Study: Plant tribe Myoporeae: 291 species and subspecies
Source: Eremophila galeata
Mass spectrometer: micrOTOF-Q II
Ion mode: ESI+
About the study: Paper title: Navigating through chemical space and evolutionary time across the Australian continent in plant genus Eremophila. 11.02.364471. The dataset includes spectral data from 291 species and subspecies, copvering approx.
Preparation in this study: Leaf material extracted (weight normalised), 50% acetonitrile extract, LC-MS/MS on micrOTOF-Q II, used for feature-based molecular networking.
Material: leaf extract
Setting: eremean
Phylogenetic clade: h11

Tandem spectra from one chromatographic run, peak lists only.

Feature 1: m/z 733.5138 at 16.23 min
TOP, 70-100%: 321.2418 | HIGH, 30-70%: 303.2339 | MID, 10-30%: 322.2417 285.2198 304.2324 | LOW, 0-10%: 289.2540 257.2249 109.1005 339.2470 135.1129 697.4949 123.1183 425.2624 286.2246 271.2425 95.0857 307.2612 698.4918

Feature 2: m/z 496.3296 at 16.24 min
TOP, 70-100%: 184.0731 104.1076 | MID, 10-30%: 478.3302 | LOW, 0-10%: 86.1034 185.0609 313.2792 258.1098

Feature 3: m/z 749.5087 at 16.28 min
TOP, 70-100%: 287.2395 | HIGH, 30-70%: 321.2417 677.4844 695.4885 305.2449 289.2518 269.2237 697.4930 | MID, 10-30%: 696.4875 391.2420 678.4810 303.2317 679.4858 288.2414 339.2495 307.2643 271.2381 270.2265

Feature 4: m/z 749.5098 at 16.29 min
TOP, 70-100%: 287.2392 | HIGH, 30-70%: 677.4752 305.2505 269.2249 695.4894 321.2421 678.4790 | MID, 10-30%: 288.2408 289.2534 696.4913 391.2460 697.5024 679.4926 303.2352 306.2523 271.2379 307.2631 695.5832

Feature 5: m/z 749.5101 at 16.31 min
TOP, 70-100%: 287.2373 | HIGH, 30-70%: 677.4808 305.2460 695.4821 269.2266 | MID, 10-30%: 391.2473 678.4763 288.2395 289.2508 696.4913 321.2362 697.4965 393.2583 679.4954 | LOW, 0-10%: 303.2289 306.2494 270.2278 659.4701

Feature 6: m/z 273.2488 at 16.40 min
TOP, 70-100%: 95.0857 107.0870 109.1006 81.0695 | HIGH, 30-70%: 121.1031 123.1170 149.1329 93.0693 69.0695 163.1510 135.1172 | MID, 10-30%: 147.1163 67.0544 217.1929 161.1317 189.1618 105.0695 97.1015

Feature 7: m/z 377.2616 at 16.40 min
TOP, 70-100%: 95.0864 81.0699 109.1014 121.1022 107.0862 | HIGH, 30-70%: 149.1320 135.1168 273.2602 123.1159 93.0696 163.1485 | MID, 10-30%: 137.1317 69.0695 177.1618 217.1957 161.1301 83.0866 147.1180

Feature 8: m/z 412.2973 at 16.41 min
TOP, 70-100%: 109.1021 95.0853 81.0696 | HIGH, 30-70%: 149.1330 135.1158 273.2557 121.1005 123.1157 163.1495 137.1324 107.0857 | MID, 10-30%: 177.1628 217.1925 69.0694 147.1185 377.2767 161.1318 83.0847

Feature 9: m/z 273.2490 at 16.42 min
TOP, 70-100%: 95.0856 109.1010 81.0700 107.0858 | HIGH, 30-70%: 121.1009 149.1310 93.0701 135.1167 163.1486 123.1162 67.0534 69.0693 | MID, 10-30%: 177.1613 83.0838 217.1939 119.0862 161.1366 147.1167

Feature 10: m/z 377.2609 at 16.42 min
TOP, 70-100%: 95.0857 81.0696 109.1012 121.1017 107.0858 | HIGH, 30-70%: 123.1164 135.1171 273.2567 149.1319 163.1478 137.1319 93.0702 | MID, 10-30%: 69.0697 217.1961 83.0852 177.1639 161.1315 105.0700

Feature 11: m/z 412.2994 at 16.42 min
TOP, 70-100%: 109.1011 95.0853 273.2579 | HIGH, 30-70%: 149.1322 81.0701 121.1012 123.1170 135.1175 163.1484 107.0855 137.1331 | MID, 10-30%: 177.1646 203.1810 83.0847 217.1940 93.0711 175.1500 191.1803

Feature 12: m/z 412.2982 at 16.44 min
TOP, 70-100%: 109.1011 95.0856 81.0698 149.1325 123.1171 | HIGH, 30-70%: 121.1008 273.2571 135.1176 163.1478 107.0858 177.1641 217.1951 137.1331 | MID, 10-30%: 93.0693 69.0700 161.1317 203.1787 67.0542

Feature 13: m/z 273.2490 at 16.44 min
TOP, 70-100%: 95.0857 81.0696 107.0856 109.1012 121.1008 | HIGH, 30-70%: 135.1161 93.0703 149.1329 123.1164 163.1485 69.0692 | MID, 10-30%: 67.0537 105.0697 177.1637 161.1327 83.0860 217.1947 147.1171

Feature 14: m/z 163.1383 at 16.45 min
TOP, 70-100%: 107.0848 79.0547 81.0697 | HIGH, 30-70%: 93.0695 91.0546 105.0686 95.0881 67.0540 77.0382 | MID, 10-30%: 69.0696 121.1012 80.0585 83.0864 | LOW, 0-10%: 65.0383 135.1197 103.0549 119.0889

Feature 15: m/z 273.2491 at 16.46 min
TOP, 70-100%: 95.0855 81.0698 109.1009 107.0856 | HIGH, 30-70%: 121.1007 135.1169 149.1321 93.0700 123.1175 163.1484 69.0698 | MID, 10-30%: 67.0540 177.1625 161.1318 79.0534 217.1954 83.0850 133.1014

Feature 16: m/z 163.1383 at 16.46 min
TOP, 70-100%: 107.0848 79.0544 91.0546 93.0693 | HIGH, 30-70%: 81.0705 95.0848 105.0700 | MID, 10-30%: 77.0403 121.1007 67.0549 69.0701 65.0386 | LOW, 0-10%: 94.0705 83.0837 80.0585 135.1167 119.0804 96.1042

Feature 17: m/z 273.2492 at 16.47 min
TOP, 70-100%: 95.0856 81.0697 107.0856 109.1012 | HIGH, 30-70%: 121.1014 149.1327 93.0701 135.1170 123.1175 163.1481 | MID, 10-30%: 69.0690 67.0549 177.1634 147.1170 217.1954 161.1335 83.0855 79.0539

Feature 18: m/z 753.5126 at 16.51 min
TOP, 70-100%: 649.5151 | HIGH, 30-70%: 273.2565 650.5182 149.1326 545.5104 | MID, 10-30%: 177.1630 377.2660 163.1481 123.1177 217.1872 285.2569 95.0848 109.1036 121.1003 375.2512 274.2563 191.1783 81.0691

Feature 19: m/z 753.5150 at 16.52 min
TOP, 70-100%: 649.5126 273.2569 | HIGH, 30-70%: 109.1001 149.1304 650.5319 123.1180 95.0867 | MID, 10-30%: 377.2722 217.1948 545.5050 163.1515 203.1803 274.2599 546.5060 81.0690 285.2542 175.1434 191.1797

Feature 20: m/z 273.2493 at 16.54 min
TOP, 70-100%: 95.0853 81.0699 109.1010 | HIGH, 30-70%: 107.0861 93.0699 121.1015 135.1168 149.1316 123.1166 163.1487 | MID, 10-30%: 69.0697 67.0538 177.1632 147.1174 161.1330 79.0538 105.0700 133.1005

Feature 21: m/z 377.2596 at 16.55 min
TOP, 70-100%: 95.0858 81.0695 109.1016 | HIGH, 30-70%: 121.1011 107.0859 135.1166 149.1326 123.1170 273.2565 93.0698 | MID, 10-30%: 137.1321 163.1476 69.0699 177.1640 217.1939 67.0540 83.0848 161.1330

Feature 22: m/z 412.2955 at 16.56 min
TOP, 70-100%: 109.1009 95.0852 | HIGH, 30-70%: 81.0700 149.1326 273.2545 123.1183 121.1019 163.1465 135.1172 107.0853 | MID, 10-30%: 217.1943 177.1628 93.0698 137.1340 161.1324 189.1639 203.1781 191.1790

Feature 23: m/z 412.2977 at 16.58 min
TOP, 70-100%: 109.1021 95.0856 149.1330 81.0694 | HIGH, 30-70%: 273.2576 107.0862 121.1010 135.1160 123.1164 177.1644 163.1483 137.1316 | MID, 10-30%: 93.0711 217.1942 69.0708 203.1772 189.1598 161.1298

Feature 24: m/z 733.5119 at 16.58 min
TOP, 70-100%: 271.2401 | MID, 10-30%: 679.4864 272.2451 680.4882 109.1003 287.2350 661.4799 269.2225 305.2458 289.2498 149.1362 135.1166 | LOW, 0-10%: 321.2430 95.0832 663.5157 81.0701 175.1425 121.0991

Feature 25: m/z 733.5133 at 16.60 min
TOP, 70-100%: 271.2420 | HIGH, 30-70%: 679.4967 | MID, 10-30%: 272.2405 287.2337 109.1005 680.4987 661.4803 391.2530 215.1773 269.2288 289.2549 305.2492 | LOW, 0-10%: 662.4805 135.1143 149.1338 95.0883 679.6268 175.1482

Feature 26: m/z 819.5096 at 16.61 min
TOP, 70-100%: 375.2536 | HIGH, 30-70%: 393.2594 271.2432 376.2563 765.4936 | MID, 10-30%: 109.1034 766.4901 391.2485 272.2454 407.2394 163.1434 767.5108 95.0888 377.2737 | LOW, 0-10%: 123.1150 269.2196 389.2244 392.2370

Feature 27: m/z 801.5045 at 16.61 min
TOP, 70-100%: 375.2519 | HIGH, 30-70%: 271.2413 | MID, 10-30%: 376.2562 109.0999 149.1348 391.2456 269.2246 135.1165 393.2570 | LOW, 0-10%: 287.2383 272.2437 392.2530 95.0865 303.2439 229.1961 161.1339 177.1637 147.1230

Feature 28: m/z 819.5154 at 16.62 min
TOP, 70-100%: 375.2542 | HIGH, 30-70%: 393.2668 271.2403 765.4968 | MID, 10-30%: 391.2473 376.2598 109.0995 269.2305 149.1322 163.1483 767.4943 377.2561 766.4866 | LOW, 0-10%: 373.2381 272.2422 135.1162 289.2472 287.2383

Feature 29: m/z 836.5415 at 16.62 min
TOP, 70-100%: 375.2535 | HIGH, 30-70%: 393.2661 765.4939 766.4988 | MID, 10-30%: 394.2659 376.2559 391.2540 783.4991 767.4986 271.2417 109.0996 784.4861 | LOW, 0-10%: 407.2448 215.1743 801.5178 802.5900 269.2170 479.2838

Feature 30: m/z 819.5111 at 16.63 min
TOP, 70-100%: 375.2523 | HIGH, 30-70%: 393.2598 765.4929 | MID, 10-30%: 376.2531 271.2450 391.2433 766.4844 | LOW, 0-10%: 109.1027 394.2652 373.2339 123.1172 272.2482 149.1324 135.1141 287.2351 392.2507 269.2278 765.6448

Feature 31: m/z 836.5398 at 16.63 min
TOP, 70-100%: 375.2538 765.4926 | HIGH, 30-70%: 393.2606 766.4995 | MID, 10-30%: 271.2394 376.2570 783.5049 394.2723 391.2447 784.5621 767.5078 | LOW, 0-10%: 784.4979 109.1041 272.2485 373.2505 287.2341 765.6920 392.2545

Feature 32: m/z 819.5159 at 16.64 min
TOP, 70-100%: 375.2528 | HIGH, 30-70%: 271.2427 | MID, 10-30%: 376.2569 393.2630 765.4930 109.1013 391.2492 766.4962 394.2654 | LOW, 0-10%: 272.2439 289.2477 269.2245 373.2438 95.0855 377.2589 149.1358 767.5153 783.5153

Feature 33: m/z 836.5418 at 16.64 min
TOP, 70-100%: 375.2535 | HIGH, 30-70%: 765.4933 393.2626 766.4999 | MID, 10-30%: 271.2451 376.2561 783.4959 391.2499 | LOW, 0-10%: 767.4954 394.2731 784.5106 109.1022 149.1301 121.0996 272.2438 110.1052 287.2441 801.5001

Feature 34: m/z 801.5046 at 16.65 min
TOP, 70-100%: 375.2521 | HIGH, 30-70%: 271.2406 | MID, 10-30%: 376.2565 109.1006 149.1333 391.2476 95.0863 | LOW, 0-10%: 135.1167 272.2485 175.1444 287.2365 163.1516 269.2268 393.2670 121.1020 161.1287 215.1772 123.1173

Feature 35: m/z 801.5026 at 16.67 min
TOP, 70-100%: 375.2536 | HIGH, 30-70%: 271.2418 | MID, 10-30%: 376.2547 109.1019 149.1323 163.1476 391.2477 287.2377 | LOW, 0-10%: 272.2460 269.2294 393.2712 121.0996 373.2398 135.1187 215.1802 95.0858 123.1172 81.0675

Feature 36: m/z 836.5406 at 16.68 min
TOP, 70-100%: 375.2509 765.4945 | HIGH, 30-70%: 271.2419 393.2614 766.4875 | MID, 10-30%: 376.2538 783.4927 391.2520 109.1001 394.2587 767.5073 784.5067 | LOW, 0-10%: 269.2259 287.2486 801.4974 374.2615 461.2960 149.1295

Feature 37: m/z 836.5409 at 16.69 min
TOP, 70-100%: 375.2509 765.4889 | HIGH, 30-70%: 393.2642 766.4870 | MID, 10-30%: 783.5020 271.2427 376.2614 394.2668 767.5046 109.1027 783.5920 | LOW, 0-10%: 784.4999 391.2465 269.2230 272.2512 392.2454 373.2393 95.0845

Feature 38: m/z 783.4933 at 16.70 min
TOP, 70-100%: 375.2497 | HIGH, 30-70%: 393.2632 271.2418 109.1012 | MID, 10-30%: 376.2623 394.2659 289.2569 163.1528 272.2484 269.2216 121.0989 147.1146 159.1132 161.1235 173.1318 149.1350 | LOW, 0-10%: 290.2539 135.1165

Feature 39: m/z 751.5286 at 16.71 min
TOP, 70-100%: 273.2561 303.2320 | HIGH, 30-70%: 679.4908 | MID, 10-30%: 680.4846 289.2512 407.2462 163.1473 274.2686 697.5005 304.2419 109.1011 425.2559 285.2215 191.1834 149.1359 321.2400 698.5105 137.1292

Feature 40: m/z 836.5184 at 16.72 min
TOP, 70-100%: 375.2524 | HIGH, 30-70%: 765.4927 393.2638 271.2418 766.4894 | MID, 10-30%: 376.2581 391.2471 783.5185 767.4941 784.4991 394.2677 95.0871 149.1346 | LOW, 0-10%: 767.5822 163.1516 287.2379 161.1404 109.1035

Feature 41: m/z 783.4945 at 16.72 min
TOP, 70-100%: 375.2529 393.2619 | HIGH, 30-70%: 271.2407 376.2575 | MID, 10-30%: 394.2713 149.1326 272.2460 109.1001 289.2570 269.2260 163.1462 147.1160 189.1667 135.1164 107.0851 391.2485 95.0865 161.1328

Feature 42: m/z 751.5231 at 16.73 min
TOP, 70-100%: 273.2583 303.2305 | HIGH, 30-70%: 679.5015 697.5038 | MID, 10-30%: 274.2635 407.2452 109.1001 680.4905 163.1465 149.1343 321.2476 135.1162 177.1657 191.1791 123.1154 661.4911 217.1962 698.5096

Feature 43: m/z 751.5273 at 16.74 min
TOP, 70-100%: 273.2572 303.2318 | HIGH, 30-70%: 679.4956 | MID, 10-30%: 109.1015 274.2612 697.5015 680.4915 149.1355 407.2455 123.1168 321.2452 163.1470 95.0843 425.2495 177.1632 661.4841 271.2402 135.1173

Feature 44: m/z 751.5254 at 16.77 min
TOP, 70-100%: 273.2572 | HIGH, 30-70%: 303.2329 679.4975 109.1006 | MID, 10-30%: 407.2460 697.5026 680.4941 274.2641 163.1488 149.1346 304.2393 123.1180 425.2559 135.1162 321.2387 177.1663 271.2440 217.1952

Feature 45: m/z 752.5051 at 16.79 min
TOP, 70-100%: 273.2592 | HIGH, 30-70%: 303.2336 109.0996 679.4935 | MID, 10-30%: 680.5010 274.2615 304.2356 271.2421 149.1307 407.2461 95.0864 123.1169 697.5016 321.2410 285.2204 203.1777 681.4985 217.2005

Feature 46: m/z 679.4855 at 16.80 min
TOP, 70-100%: 271.2409 | HIGH, 30-70%: 305.2437 | MID, 10-30%: 147.1193 272.2484 269.2274 135.1143 189.1637 109.1052 107.0832 287.2322 121.1001 95.0899 679.4843 149.1313 161.1329 289.2537 215.1762 661.4785

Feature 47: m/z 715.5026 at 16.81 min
TOP, 70-100%: 271.2410 | MID, 10-30%: 287.2365 135.1153 272.2426 289.2509 269.2249 109.1010 177.1618 149.1301 175.1466 121.1001 147.1186 123.1201 | LOW, 0-10%: 661.4825 95.0867 161.1365 163.1450 662.4874

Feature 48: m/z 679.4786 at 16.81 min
TOP, 70-100%: 271.2416 | MID, 10-30%: 269.2277 121.0982 95.0851 175.1485 305.2502 272.2386 287.2391 133.1006 109.0968 289.2511 189.1599 147.1197 107.0818 | LOW, 0-10%: 215.1762 135.1150 661.4943 149.1345

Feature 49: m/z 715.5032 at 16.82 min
TOP, 70-100%: 271.2425 | MID, 10-30%: 287.2337 149.1330 305.2469 272.2462 679.5067 135.1151 | LOW, 0-10%: 121.0978 215.1773 81.0679 123.1167 161.1314 163.1483 189.1599 109.1003 175.1505 269.2284 159.1254

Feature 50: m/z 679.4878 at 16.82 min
TOP, 70-100%: 271.2419 | MID, 10-30%: 269.2258 272.2453 149.1326 215.1744 287.2477 121.1029 161.1318 679.4963 305.2434 123.1174 | LOW, 0-10%: 109.1041 95.0830 201.1678 147.1123 189.1660 249.1781 661.4875

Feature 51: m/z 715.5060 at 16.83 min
TOP, 70-100%: 271.2420 | MID, 10-30%: 272.2459 149.1313 287.2363 | LOW, 0-10%: 121.1015 95.0852 215.1836 269.2271 135.1164 175.1461 661.4715 679.5358 123.1159 189.1612 679.4961 177.1648 163.1467 305.2468

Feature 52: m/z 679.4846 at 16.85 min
TOP, 70-100%: 271.2414 | MID, 10-30%: 272.2460 149.1326 269.2253 287.2362 305.2471 135.1164 175.1479 81.0662 147.1130 679.4827 661.4786 161.1293 | LOW, 0-10%: 121.0996 123.1184 109.1003 215.1761 107.0850

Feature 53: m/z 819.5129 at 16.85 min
TOP, 70-100%: 375.2522 | HIGH, 30-70%: 765.4852 391.2428 271.2458 373.2368 766.5002 289.2499 269.2300 | MID, 10-30%: 376.2648 287.2396 767.4708 767.5232 749.5014 109.0997 393.2697 750.4900 95.0849 747.4556

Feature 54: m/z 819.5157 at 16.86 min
TOP, 70-100%: 375.2530 271.2411 | HIGH, 30-70%: 765.4899 391.2456 373.2368 766.4990 287.2393 | MID, 10-30%: 376.2581 749.4956 289.2508 269.2337 767.5114 109.0999 392.2540 393.2634 272.2437 163.1451 374.2386

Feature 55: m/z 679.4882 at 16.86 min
TOP, 70-100%: 271.2427 | MID, 10-30%: 272.2452 269.2263 109.1009 287.2342 135.1183 121.0981 189.1628 305.2511 | LOW, 0-10%: 149.1326 163.1452 133.1024 661.4727 123.1156 175.1505 161.1396 147.1186 177.1618

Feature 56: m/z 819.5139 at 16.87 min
TOP, 70-100%: 375.2525 271.2432 | HIGH, 30-70%: 765.4974 391.2467 766.4985 373.2387 269.2261 289.2522 | MID, 10-30%: 376.2573 767.4943 393.2547 287.2374 749.4937 272.2431 95.0866 109.0991 149.1356 747.4818

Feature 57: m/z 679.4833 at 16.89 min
TOP, 70-100%: 271.2415 | MID, 10-30%: 272.2444 149.1302 287.2380 175.1476 305.2477 109.1017 269.2252 679.4921 163.1471 161.1354 147.1160 | LOW, 0-10%: 95.0859 189.1667 121.1017 107.0882 135.1178 145.1044

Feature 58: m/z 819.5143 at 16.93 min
TOP, 70-100%: 375.2537 | HIGH, 30-70%: 271.2410 765.4879 391.2454 373.2368 | MID, 10-30%: 766.4946 376.2533 269.2299 289.2532 767.4956 749.4980 287.2366 393.2631 109.1026 163.1509 149.1363 177.1671 | LOW, 0-10%: 374.2426

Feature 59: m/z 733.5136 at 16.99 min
TOP, 70-100%: 289.2514 | HIGH, 30-70%: 271.2424 305.2467 | MID, 10-30%: 393.2667 290.2550 269.2240 323.2562 679.5109 287.2425 394.2680 | LOW, 0-10%: 375.2490 272.2508 271.2962 149.1314 306.2488 290.3109 376.2556 391.2520

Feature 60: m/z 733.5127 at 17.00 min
TOP, 70-100%: 289.2526 | HIGH, 30-70%: 271.2425 305.2433 287.2380 | MID, 10-30%: 393.2613 290.2540 272.2474 306.2521 135.1165 149.1305 323.2553 119.0878 697.4851 269.2255 394.2671 123.1183 | LOW, 0-10%: 109.1006 375.2631

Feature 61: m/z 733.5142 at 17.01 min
TOP, 70-100%: 289.2507 | HIGH, 30-70%: 271.2426 305.2481 | MID, 10-30%: 679.4918 393.2634 290.2558 287.2335 269.2265 149.1325 272.2421 109.0997 391.2463 273.2529 | LOW, 0-10%: 288.2386 375.2518 123.1190 394.2717 215.1792

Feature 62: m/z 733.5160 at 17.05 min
TOP, 70-100%: 271.2411 | HIGH, 30-70%: 289.2508 287.2358 | MID, 10-30%: 305.2459 679.4949 269.2254 681.4997 661.4814 95.0859 680.4969 272.2501 391.2454 137.1357 273.2616 | LOW, 0-10%: 270.2312 149.1331 135.1172 163.1504

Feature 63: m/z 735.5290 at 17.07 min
TOP, 70-100%: 271.2422 287.2397 | HIGH, 30-70%: 305.2502 681.5023 273.2545 289.2524 269.2289 272.2436 163.1472 109.1001 | MID, 10-30%: 682.5062 699.5070 291.2697 288.2387 391.2451 149.1320 81.0702 135.1235

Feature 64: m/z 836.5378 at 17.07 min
TOP, 70-100%: 765.4910 375.2494 | HIGH, 30-70%: 766.4854 391.2474 783.4937 | MID, 10-30%: 767.4890 373.2431 289.2510 393.2550 376.2548 271.2460 749.4921 784.4990 392.2478 269.2301 272.2400 109.1049 783.6351

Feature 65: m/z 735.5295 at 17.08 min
TOP, 70-100%: 287.2377 305.2463 681.5083 271.2447 | HIGH, 30-70%: 273.2579 269.2240 682.5100 289.2470 291.2654 272.2426 123.1164 | MID, 10-30%: 163.1465 663.4967 306.2519 109.1030 699.5200 149.1310 391.2474

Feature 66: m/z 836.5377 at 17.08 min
TOP, 70-100%: 765.4880 375.2514 | HIGH, 30-70%: 766.4980 391.2495 271.2416 | MID, 10-30%: 749.4953 767.5134 373.2396 783.4832 376.2607 393.2573 269.2251 163.1462 215.1776 123.1125 750.4966 287.2340 119.0846

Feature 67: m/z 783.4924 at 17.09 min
TOP, 70-100%: 271.2432 | HIGH, 30-70%: 375.2564 95.0865 269.2276 | MID, 10-30%: 109.1006 135.1189 161.1297 149.1343 272.2399 119.0852 147.1165 123.1141 175.1490 289.2570 373.2385 765.5020 215.1788 391.2434

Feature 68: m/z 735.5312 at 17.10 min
TOP, 70-100%: 681.5052 287.2346 273.2550 271.2408 | HIGH, 30-70%: 305.2479 269.2238 682.5052 391.2551 663.5004 291.2692 | MID, 10-30%: 135.1160 306.2519 289.2550 699.5062 288.2401 272.2434 149.1296 163.1484

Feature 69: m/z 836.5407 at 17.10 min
TOP, 70-100%: 765.4908 375.2533 | HIGH, 30-70%: 766.4941 271.2415 | MID, 10-30%: 376.2610 391.2510 767.4938 392.2528 783.4887 393.2581 289.2457 373.2422 | LOW, 0-10%: 109.1005 272.2442 123.1177 161.1349 269.2264 767.6030

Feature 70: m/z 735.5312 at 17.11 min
TOP, 70-100%: 681.5053 305.2481 287.2376 | HIGH, 30-70%: 273.2549 271.2440 269.2273 682.5085 291.2688 289.2479 | MID, 10-30%: 663.4996 306.2521 272.2427 391.2498 177.1656 699.5067 121.1059 288.2383 149.1338

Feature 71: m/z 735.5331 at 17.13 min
TOP, 70-100%: 287.2363 | HIGH, 30-70%: 681.5008 305.2480 271.2401 273.2589 149.1315 269.2273 291.2657 391.2436 | MID, 10-30%: 699.5206 289.2535 682.5095 123.1149 109.0997 682.5787 663.4961 288.2406 700.5244

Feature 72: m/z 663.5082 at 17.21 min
TOP, 70-100%: 305.2490 287.2368 | HIGH, 30-70%: 609.4836 269.2287 | MID, 10-30%: 288.2357 591.4916 306.2534 203.1876 610.4818 95.0854 592.4728 627.4954 | LOW, 0-10%: 259.2342 123.1164 270.2244 147.1166 628.5046 245.1357

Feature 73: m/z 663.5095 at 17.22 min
TOP, 70-100%: 305.2483 287.2372 | HIGH, 30-70%: 269.2275 609.4889 | MID, 10-30%: 306.2517 288.2452 591.4716 610.5067 109.1007 | LOW, 0-10%: 323.2552 592.4794 203.1796 627.4852 231.1748 270.2281 289.2561 259.2399 175.1456

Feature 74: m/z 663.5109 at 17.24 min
TOP, 70-100%: 305.2491 287.2378 | HIGH, 30-70%: 609.4848 269.2263 | MID, 10-30%: 306.2473 610.4897 288.2431 591.4799 259.2411 | LOW, 0-10%: 203.1795 109.1015 95.0850 627.4881 592.4744 628.5069 137.1277 270.2280 323.2560
